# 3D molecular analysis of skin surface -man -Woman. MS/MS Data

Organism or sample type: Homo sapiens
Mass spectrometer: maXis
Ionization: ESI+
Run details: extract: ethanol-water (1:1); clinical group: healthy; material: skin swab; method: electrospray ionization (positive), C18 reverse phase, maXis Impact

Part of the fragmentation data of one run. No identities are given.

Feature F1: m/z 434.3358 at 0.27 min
m/z = 130.092, 151.814, 219.016, 219.101, 261.036, 262.072, 265.949, 281.072, 291.053, 305.072, 316.054, 322.057, 322.103, 374.144, 379.026, 415.303, 422.057, 432.182
Rel. Int. = 80, 89, 100, 62, 69, 73, 77, 69, 73, 72, 77, 73, 75, 67, 89, 72, 64, 66

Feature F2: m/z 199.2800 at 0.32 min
m/z = 111.038, 128.103, 130.047, 130.986, 141.138, 142.125, 159.967, 170.010
Rel. Int. = 35, 56, 100, 62, 65, 89, 62, 76

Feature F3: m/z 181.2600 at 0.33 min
m/z = 91.059, 92.058, 95.047, 112.965, 119.050, 120.054, 123.046, 134.985, 136.075, 141.956, 142.957, 147.042, 147.064, 154.993, 156.135, 159.927, 165.055, 166.059
Rel. Int. = 18, 23, 13, 16, 37, 20, 20, 18, 48, 30, 17, 17, 20, 14, 15, 22, 100, 17

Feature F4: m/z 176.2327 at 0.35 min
m/z = 90.055, 110.007, 111.109, 121.074, 128.908, 129.116, 133.006, 138.120, 142.123, 142.140, 151.124, 158.115, 158.952, 159.070, 162.841, 167.145, 173.993, 174.145
Rel. Int. = 33, 29, 31, 23, 27, 34, 28, 100, 19, 29, 19, 21, 22, 21, 26, 27, 22, 22

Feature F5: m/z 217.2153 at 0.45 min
m/z = 105.071, 116.071, 136.920, 157.014, 161.013, 174.989
Rel. Int. = 78, 90, 67, 82, 100, 39

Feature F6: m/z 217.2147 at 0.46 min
m/z = 125.098, 132.892, 137.132, 149.093, 152.111, 156.979, 159.955, 173.128, 174.988, 181.159, 199.958, 215.175
Rel. Int. = 95, 73, 55, 56, 51, 100, 36, 91, 93, 56, 71, 60

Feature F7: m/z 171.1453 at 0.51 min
m/z = 110.009, 110.971, 126.948, 128.987, 137.060, 150.013, 152.967
Rel. Int. = 90, 69, 100, 71, 73, 92, 67

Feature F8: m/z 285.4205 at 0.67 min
m/z = 96.090, 98.970, 128.983, 131.102, 135.119, 148.993, 164.981, 180.905, 193.932, 196.995, 199.062, 221.029, 233.017, 243.229, 244.995, 265.213, 267.151, 283.198
Rel. Int. = 64, 54, 75, 79, 62, 75, 87, 100, 67, 69, 61, 74, 61, 72, 77, 90, 59, 62

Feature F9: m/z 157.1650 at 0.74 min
m/z = 97.965, 106.993, 116.974, 135.941
Rel. Int. = 20, 96, 93, 100

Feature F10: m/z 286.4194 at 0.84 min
m/z = 95.082, 98.048, 99.044, 103.072, 111.120, 118.126, 125.096, 127.111, 130.983, 130.999, 145.058, 168.150, 172.965, 173.149, 184.223, 194.004, 201.184, 268.261
Rel. Int. = 63, 89, 83, 94, 55, 83, 78, 85, 65, 75, 100, 65, 60, 86, 72, 86, 69, 58

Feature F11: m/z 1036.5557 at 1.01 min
m/z = 149.879, 188.804, 255.934, 337.742, 567.880, 570.704, 577.871, 771.275, 800.864, 806.189, 880.358, 894.674, 908.001, 937.820, 941.730, 943.984
Rel. Int. = 32, 22, 5, 31, 5, 17, 26, 39, 29, 34, 41, 19, 28, 24, 21, 100

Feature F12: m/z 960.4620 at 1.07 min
m/z = 392.716, 440.954, 494.819, 581.876, 639.742, 758.020, 793.005, 794.316, 823.900, 847.466, 853.774, 855.141, 908.750, 957.007
Rel. Int. = 75, 32, 10, 46, 46, 42, 49, 53, 80, 56, 100, 58, 41, 69

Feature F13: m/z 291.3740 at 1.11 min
m/z = 97.064, 142.121, 144.101, 160.133, 177.204, 217.077, 221.959, 247.941, 252.258, 252.998, 265.904, 273.215, 273.261, 274.216, 289.210
Rel. Int. = 49, 51, 57, 76, 39, 54, 36, 34, 49, 54, 57, 50, 50, 45, 100

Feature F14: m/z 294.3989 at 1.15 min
m/z = 102.095, 112.110, 128.065, 142.122, 157.980, 160.130, 161.134, 162.892, 173.073, 190.015, 205.891, 213.044, 233.084, 249.070, 254.926, 261.037, 274.209, 279.237
Rel. Int. = 25, 31, 51, 45, 33, 100, 47, 27, 33, 12, 35, 35, 15, 22, 26, 31, 30, 47

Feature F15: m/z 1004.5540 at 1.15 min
m/z = 222.870, 359.858, 560.092, 627.611, 635.856, 684.788, 684.866, 741.989, 748.921, 786.363, 855.742, 857.128, 882.479, 944.000, 944.975, 945.009, 1003.014
Rel. Int. = 44, 44, 30, 17, 5, 13, 22, 68, 51, 40, 30, 19, 24, 100, 18, 33, 40

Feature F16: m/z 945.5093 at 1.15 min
m/z = 135.008, 595.759, 614.278, 676.249, 691.365, 732.281, 745.717, 773.532, 798.181, 802.791, 813.811, 841.760, 845.748, 867.605, 884.194, 900.026, 913.749, 943.986
Rel. Int. = 40, 34, 31, 20, 26, 26, 27, 21, 39, 34, 31, 44, 34, 28, 29, 28, 32, 100

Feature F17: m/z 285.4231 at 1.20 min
m/z = 120.093, 160.920, 194.002, 199.090, 200.166, 211.143, 219.213, 226.152, 229.956, 239.024, 247.242, 247.286, 265.255
Rel. Int. = 9, 44, 85, 91, 25, 75, 24, 15, 85, 75, 51, 100, 73

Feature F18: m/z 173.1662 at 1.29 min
m/z = 106.991, 116.976, 132.940, 133.082, 142.064, 156.972, 157.998, 171.133
Rel. Int. = 91, 62, 80, 49, 91, 69, 76, 100

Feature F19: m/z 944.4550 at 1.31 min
m/z = 295.340, 454.851, 530.794, 566.889, 707.742, 710.757, 736.173, 778.675, 833.845, 839.924, 865.566, 937.953
Rel. Int. = 100, 69, 98, 13, 100, 98, 11, 82, 13, 100, 80, 49

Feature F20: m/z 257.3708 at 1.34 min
m/z = 112.992, 114.949, 153.076, 181.197, 196.100, 211.123, 215.204, 219.213, 223.033, 231.038, 239.144, 255.225
Rel. Int. = 73, 33, 9, 42, 67, 100, 89, 78, 78, 84, 58, 62

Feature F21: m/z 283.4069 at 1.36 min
m/z = 98.973, 116.959, 137.095, 145.121, 188.015, 193.996, 203.173, 220.934, 222.015, 230.237, 234.989, 239.975, 241.887, 247.249, 257.046, 263.001, 265.246, 281.199
Rel. Int. = 61, 59, 77, 56, 92, 47, 56, 74, 100, 64, 58, 76, 61, 85, 61, 48, 62, 42

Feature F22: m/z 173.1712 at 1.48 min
m/z = 105.015, 109.992, 110.954, 115.039, 131.933, 132.002, 153.104, 157.082, 158.013
Rel. Int. = 84, 12, 61, 80, 33, 100, 69, 74, 86

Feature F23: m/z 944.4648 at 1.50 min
m/z = 126.133, 180.892, 434.212, 498.048, 612.904, 647.629, 659.742, 762.866, 763.702, 767.308, 788.938, 814.829, 823.862, 836.458, 860.662, 927.799
Rel. Int. = 36, 87, 38, 11, 75, 66, 79, 64, 66, 94, 57, 53, 58, 100, 79, 34

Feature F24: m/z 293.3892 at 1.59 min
m/z = 114.958, 124.112, 129.995, 142.126, 155.021, 160.134, 173.877, 205.018, 233.029, 238.996, 248.107, 251.175, 252.976, 254.862, 273.087, 276.838, 291.083, 291.227
Rel. Int. = 32, 41, 43, 37, 44, 100, 36, 37, 39, 44, 44, 37, 44, 38, 35, 45, 38, 77

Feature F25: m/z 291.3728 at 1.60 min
m/z = 78.040, 160.134, 216.942, 227.957, 248.075, 253.058, 269.175, 273.235, 274.209, 276.253
Rel. Int. = 57, 100, 49, 50, 43, 18, 43, 40, 11, 38

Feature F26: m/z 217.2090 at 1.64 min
m/z = 127.860, 128.051, 131.974, 149.013, 155.117, 155.147, 158.005, 174.127, 174.992, 176.961, 177.104, 184.104, 191.026, 192.997, 194.998, 195.079, 215.085
Rel. Int. = 22, 9, 52, 72, 58, 33, 81, 100, 57, 54, 67, 61, 30, 64, 64, 84, 69

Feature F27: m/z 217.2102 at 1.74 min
m/z = 132.977, 164.964, 174.992, 197.983, 201.001
Rel. Int. = 80, 100, 65, 44, 64

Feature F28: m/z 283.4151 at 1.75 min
m/z = 116.961, 122.103, 130.999, 131.106, 149.006, 163.146, 171.138, 180.994, 183.101, 188.993, 193.996, 195.120, 221.982, 242.962, 263.185, 265.258, 267.141, 281.095
Rel. Int. = 65, 74, 70, 85, 59, 78, 91, 87, 52, 83, 69, 100, 100, 76, 59, 76, 91, 50

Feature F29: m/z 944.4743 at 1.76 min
m/z = 107.963, 416.436, 632.947, 638.913, 639.768, 649.929, 689.859, 723.921, 778.710, 784.757, 788.848, 810.064, 812.943, 825.982, 838.893, 852.840, 884.969
Rel. Int. = 67, 23, 44, 53, 51, 100, 49, 60, 58, 58, 53, 47, 82, 75, 53, 63, 61

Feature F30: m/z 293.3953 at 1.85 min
m/z = 102.091, 126.095, 127.979, 142.119, 160.131, 161.132, 195.173, 219.007, 235.011, 255.234, 273.212, 273.241, 291.081
Rel. Int. = 27, 37, 19, 29, 100, 17, 32, 31, 19, 28, 28, 19, 21

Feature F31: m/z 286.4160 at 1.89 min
m/z = 109.957, 115.041, 117.090, 140.921, 148.990, 150.130, 191.171, 201.018, 210.926, 220.943, 243.244, 243.974, 264.957, 268.111, 268.268, 283.908, 284.284
Rel. Int. = 94, 86, 73, 54, 100, 52, 71, 92, 69, 71, 42, 100, 81, 96, 73, 71, 56

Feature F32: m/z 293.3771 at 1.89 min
m/z = 121.032, 160.134, 161.140, 173.151, 204.924, 208.066, 220.978, 225.094, 227.900, 273.275, 277.212
Rel. Int. = 94, 84, 84, 38, 78, 92, 98, 100, 66, 40, 84

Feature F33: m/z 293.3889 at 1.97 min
m/z = 94.117, 137.081, 139.036, 140.105, 147.042, 155.013, 160.133, 161.140, 166.090, 175.993, 178.000, 186.923, 197.949, 206.016, 207.060, 210.086, 255.867, 273.217
Rel. Int. = 23, 14, 23, 16, 13, 18, 100, 16, 13, 17, 19, 13, 25, 15, 16, 14, 14, 25

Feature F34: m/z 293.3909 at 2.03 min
m/z = 123.046, 136.074, 139.037, 151.085, 160.132, 162.136, 202.009, 207.060, 215.973, 218.057, 229.872, 238.077, 244.880, 251.225, 255.158, 291.176
Rel. Int. = 80, 93, 61, 39, 100, 80, 20, 73, 79, 64, 32, 70, 66, 55, 70, 59

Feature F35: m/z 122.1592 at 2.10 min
m/z = 76.923, 94.064, 120.080
Rel. Int. = 55, 67, 100

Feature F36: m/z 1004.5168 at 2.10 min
m/z = 347.895, 385.202, 403.731, 448.807, 496.920, 586.783, 773.759, 801.912, 814.169, 816.209, 853.066, 859.291, 861.929, 892.949, 929.709, 944.001, 944.968, 945.025
Rel. Int. = 29, 20, 21, 19, 19, 27, 31, 15, 22, 15, 14, 24, 35, 12, 22, 100, 23, 20

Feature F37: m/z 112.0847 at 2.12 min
m/z = 89.509, 91.504, 98.512, 99.014
Rel. Int. = 100, 62, 66, 12

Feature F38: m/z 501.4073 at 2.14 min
m/z = 210.958, 219.010, 265.956, 267.952, 318.078, 349.021, 350.915, 387.842, 389.942, 392.118, 392.713, 393.865, 413.299, 414.254, 441.294, 441.900, 443.319, 453.228
Rel. Int. = 73, 92, 12, 96, 86, 82, 82, 73, 100, 78, 39, 84, 98, 78, 69, 63, 57, 57

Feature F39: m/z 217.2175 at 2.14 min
m/z = 130.968, 130.995, 133.935, 146.994, 174.990, 193.000, 200.018, 201.018, 215.056, 215.091
Rel. Int. = 88, 82, 57, 72, 100, 75, 42, 83, 47, 93

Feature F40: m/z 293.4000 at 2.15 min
m/z = 133.905, 142.114, 158.118, 160.130, 223.229, 223.747, 234.020, 235.060, 235.092, 241.974, 248.951, 251.122, 253.052, 263.102, 274.216, 281.914
Rel. Int. = 41, 41, 36, 100, 39, 41, 56, 21, 46, 64, 43, 40, 10, 34, 83, 52

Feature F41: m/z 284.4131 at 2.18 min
m/z = 98.101, 99.117, 121.100, 129.961, 135.001, 135.050, 161.934, 177.170, 182.114, 185.023, 197.085, 228.748, 240.083, 245.958, 248.991, 260.979, 265.245, 278.207
Rel. Int. = 85, 45, 61, 100, 74, 77, 58, 79, 41, 47, 61, 70, 71, 77, 79, 68, 53, 68

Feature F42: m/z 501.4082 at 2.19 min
m/z = 121.929, 244.933, 317.078, 327.958, 371.911, 391.145, 403.379, 412.001, 419.397, 444.967, 454.940, 455.233, 456.550, 483.348, 497.896, 498.771, 499.074, 499.265
Rel. Int. = 50, 69, 67, 50, 100, 58, 25, 75, 73, 60, 56, 73, 50, 60, 69, 42, 79, 92

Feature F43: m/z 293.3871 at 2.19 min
m/z = 119.010, 127.121, 140.107, 154.979, 160.132, 161.132, 172.840, 206.926, 220.130, 246.055, 248.910, 273.077, 273.212
Rel. Int. = 10, 4, 32, 40, 100, 34, 11, 24, 26, 40, 16, 45, 34

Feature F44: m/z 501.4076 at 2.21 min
m/z = 116.039, 137.050, 181.082, 185.072, 186.129, 191.023, 219.051, 294.988, 321.208, 323.219, 328.924, 358.138, 408.004, 422.958, 429.168, 429.894, 443.067, 459.147
Rel. Int. = 100, 72, 70, 82, 100, 58, 90, 54, 60, 80, 64, 78, 86, 98, 78, 64, 60, 58

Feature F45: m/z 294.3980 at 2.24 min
m/z = 115.145, 136.076, 160.132, 181.082, 209.043, 209.072, 209.948, 233.081, 235.792, 240.960, 248.050, 251.958, 252.151, 253.014, 253.112, 261.143, 275.126, 281.049
Rel. Int. = 34, 70, 100, 56, 63, 64, 64, 42, 18, 37, 78, 60, 27, 26, 18, 33, 44, 47

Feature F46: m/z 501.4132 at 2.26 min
m/z = 140.039, 248.082, 272.164, 341.000, 357.826, 366.040, 372.906, 384.846, 386.746, 388.246, 397.169, 408.241, 411.238, 414.298, 430.864, 441.289, 458.014, 499.870
Rel. Int. = 53, 66, 59, 71, 57, 86, 52, 66, 71, 98, 66, 60, 60, 76, 53, 52, 59, 100

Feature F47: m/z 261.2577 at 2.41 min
m/z = 97.930, 108.083, 112.030, 116.144, 137.088, 148.991, 174.037, 174.989, 215.111, 222.175, 242.974, 244.182, 259.018
Rel. Int. = 59, 68, 100, 65, 49, 25, 65, 15, 57, 53, 72, 62, 43

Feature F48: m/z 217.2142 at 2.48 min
m/z = 168.850, 195.888, 209.061, 214.216, 215.117, 215.175
Rel. Int. = 100, 11, 94, 58, 72, 70

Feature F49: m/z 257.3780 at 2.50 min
m/z = 105.875, 125.101, 135.115, 140.046, 149.003, 174.009, 174.989, 201.119, 215.196, 219.019, 219.207, 221.041, 221.118, 227.123, 240.997
Rel. Int. = 87, 100, 92, 80, 78, 75, 67, 100, 15, 53, 70, 70, 60, 52, 87

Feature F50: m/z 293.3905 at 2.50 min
m/z = 98.098, 152.971, 158.965, 160.129, 161.137, 162.063, 186.936, 208.822, 211.979, 212.977, 214.939, 238.083, 247.023, 251.118, 277.087
Rel. Int. = 10, 31, 17, 100, 33, 28, 30, 6, 25, 27, 20, 13, 29, 15, 26

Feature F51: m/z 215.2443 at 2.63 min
m/z = 131.006, 158.188, 173.998, 174.990, 196.992, 197.951, 213.140, 213.169
Rel. Int. = 75, 12, 100, 67, 59, 86, 94, 92

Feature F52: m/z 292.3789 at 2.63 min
m/z = 117.866, 123.075, 139.023, 160.132, 165.083, 250.079, 273.214
Rel. Int. = 53, 63, 51, 100, 44, 38, 83

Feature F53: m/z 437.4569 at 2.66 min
m/z = 175.031, 196.981, 235.105, 254.075, 288.108, 295.199, 315.064, 315.881, 320.128, 329.094, 347.008, 353.058, 357.942, 377.017, 389.301, 392.081, 399.934, 430.810
Rel. Int. = 48, 89, 82, 100, 71, 60, 75, 71, 78, 75, 68, 82, 92, 54, 51, 52, 57, 83

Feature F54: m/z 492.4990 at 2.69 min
m/z = 136.083, 154.884, 190.995, 239.027, 254.078, 254.119, 277.043, 285.129, 286.071, 331.865, 340.838, 351.209, 353.970, 367.904, 402.943, 403.974, 409.939, 426.254
Rel. Int. = 26, 58, 60, 80, 72, 54, 68, 84, 88, 78, 60, 86, 88, 100, 48, 60, 56, 34

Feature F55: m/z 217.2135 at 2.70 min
m/z = 75.010, 129.983, 163.073, 170.922, 173.007, 174.991, 177.856, 177.994, 189.100, 191.034, 193.008
Rel. Int. = 73, 98, 100, 93, 76, 71, 24, 75, 64, 91, 64

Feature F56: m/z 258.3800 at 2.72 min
m/z = 116.001, 132.983, 166.971, 181.157, 185.980, 188.124, 211.997, 219.007, 240.006, 256.259
Rel. Int. = 100, 57, 36, 79, 60, 77, 98, 36, 96, 79

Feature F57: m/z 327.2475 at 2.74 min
m/z = 86.967, 147.114, 153.049, 175.039, 189.048, 199.191, 247.201, 254.992, 258.116, 267.219, 268.268, 279.090, 284.982, 285.274, 325.189, 325.272, 327.252
Rel. Int. = 26, 39, 30, 36, 21, 4, 44, 31, 50, 35, 23, 21, 31, 100, 23, 39, 37

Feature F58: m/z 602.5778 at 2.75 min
m/z = 214.082, 228.979, 249.107, 267.125, 268.131, 304.926, 372.967, 397.121, 414.039, 418.069, 429.180, 512.002, 532.877, 538.029, 557.067, 573.402, 589.002, 599.127
Rel. Int. = 44, 47, 50, 46, 46, 37, 66, 100, 43, 52, 39, 38, 30, 33, 43, 36, 46, 60

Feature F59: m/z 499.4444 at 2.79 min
m/z = 207.100, 280.152, 331.126, 349.009, 358.990, 360.960, 372.928, 380.828, 404.067, 404.975, 407.028, 407.197, 409.980, 416.919, 467.163
Rel. Int. = 82, 52, 50, 48, 70, 65, 43, 45, 100, 68, 30, 38, 55, 73, 53

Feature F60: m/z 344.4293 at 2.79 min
m/z = 115.036, 131.086, 158.975, 181.053, 185.162, 193.085, 196.920, 211.073, 213.157, 215.155, 225.100, 233.087, 261.059, 271.917, 273.156, 291.094, 310.115, 327.184
Rel. Int. = 32, 32, 30, 45, 100, 44, 33, 38, 74, 22, 91, 40, 26, 19, 32, 28, 29, 26

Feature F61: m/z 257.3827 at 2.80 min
m/z = 117.933, 161.044, 168.969, 169.192, 215.032, 229.986, 237.276, 239.149, 255.226, 255.263
Rel. Int. = 61, 36, 100, 71, 16, 80, 66, 79, 79, 75

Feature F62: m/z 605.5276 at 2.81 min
m/z = 119.055, 219.163, 265.151, 321.211, 388.018, 445.974, 464.012, 469.208, 472.031, 483.763, 499.549, 499.936, 525.955, 553.584, 581.085, 585.660, 598.700, 602.704
Rel. Int. = 77, 77, 72, 70, 100, 74, 70, 80, 92, 70, 77, 72, 66, 77, 64, 85, 62, 85

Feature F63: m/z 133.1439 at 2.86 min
m/z = 107.082, 113.963
Rel. Int. = 63, 100

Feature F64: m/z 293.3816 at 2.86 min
m/z = 160.131, 161.137, 183.961, 184.939, 185.026, 211.073, 253.108, 273.073, 273.215, 279.137, 287.901, 291.107
Rel. Int. = 100, 25, 25, 44, 27, 27, 29, 27, 21, 24, 27, 8

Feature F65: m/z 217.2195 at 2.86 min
m/z = 128.989, 145.001, 167.918, 174.000, 182.098, 186.126, 196.998
Rel. Int. = 67, 47, 71, 26, 67, 100, 29

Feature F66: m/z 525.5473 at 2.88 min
m/z = 196.816, 218.989, 249.928, 281.058, 281.977, 283.057, 285.328, 311.002, 320.944, 327.198, 354.956, 375.905, 415.315, 436.869, 437.959, 445.982, 463.014, 463.982
Rel. Int. = 83, 45, 79, 68, 70, 60, 68, 96, 77, 70, 92, 68, 89, 74, 91, 91, 100, 79

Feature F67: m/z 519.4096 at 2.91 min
m/z = 164.986, 212.078, 223.764, 380.836, 384.280, 401.164, 411.884, 433.088, 447.290, 448.680, 448.988, 460.252, 461.546, 498.489
Rel. Int. = 61, 76, 100, 43, 73, 63, 73, 86, 29, 10, 90, 94, 71, 100

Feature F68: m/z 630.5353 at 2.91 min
m/z = 321.932, 339.022, 351.038, 406.133, 434.676, 434.966, 444.861, 446.542, 451.014, 513.151, 519.141, 520.157, 521.883, 539.905, 571.864, 590.964, 611.243, 628.683
Rel. Int. = 51, 49, 73, 64, 69, 54, 58, 78, 100, 42, 40, 63, 57, 48, 51, 54, 73, 79

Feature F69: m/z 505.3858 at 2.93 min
m/z = 135.008, 176.075, 201.088, 202.867, 207.140, 209.150, 211.921, 221.091, 245.085, 328.016, 365.093, 372.940, 377.465, 391.010, 412.942, 416.265, 435.244, 503.211
Rel. Int. = 76, 75, 76, 84, 84, 86, 80, 76, 82, 88, 92, 69, 80, 100, 78, 76, 69, 71

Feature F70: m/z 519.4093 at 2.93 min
m/z = 179.079, 236.997, 323.079, 327.040, 347.130, 347.861, 348.979, 386.878, 398.939, 415.266, 428.232, 429.052, 461.897, 470.023, 470.809, 489.478, 499.002, 501.169
Rel. Int. = 48, 62, 72, 100, 81, 64, 47, 50, 71, 79, 41, 48, 81, 57, 57, 90, 76, 62

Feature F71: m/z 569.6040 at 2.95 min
m/z = 101.070, 125.986, 295.925, 361.154, 366.688, 395.026, 421.016, 459.945, 467.103, 475.922, 492.953, 505.938, 513.990, 526.493, 530.601, 537.167, 567.159, 567.334
Rel. Int. = 66, 77, 59, 64, 73, 68, 59, 100, 77, 48, 48, 79, 93, 48, 52, 59, 73, 54

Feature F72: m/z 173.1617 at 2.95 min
m/z = 130.038, 153.067, 171.063, 171.094
Rel. Int. = 90, 42, 100, 67

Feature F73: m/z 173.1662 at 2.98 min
m/z = 92.904, 115.036, 125.986, 128.983, 129.057, 130.010, 131.999, 138.122, 150.997, 151.109, 154.971, 157.998
Rel. Int. = 61, 49, 59, 49, 11, 61, 54, 100, 66, 50, 80, 36

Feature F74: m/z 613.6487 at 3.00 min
m/z = 189.075, 221.005, 225.014, 226.889, 301.102, 359.978, 377.906, 387.137, 396.238, 451.945, 455.327, 483.969, 491.047, 503.033, 536.923, 540.141, 560.247, 611.185
Rel. Int. = 75, 58, 75, 76, 90, 69, 61, 54, 66, 47, 63, 63, 71, 68, 100, 64, 64, 59
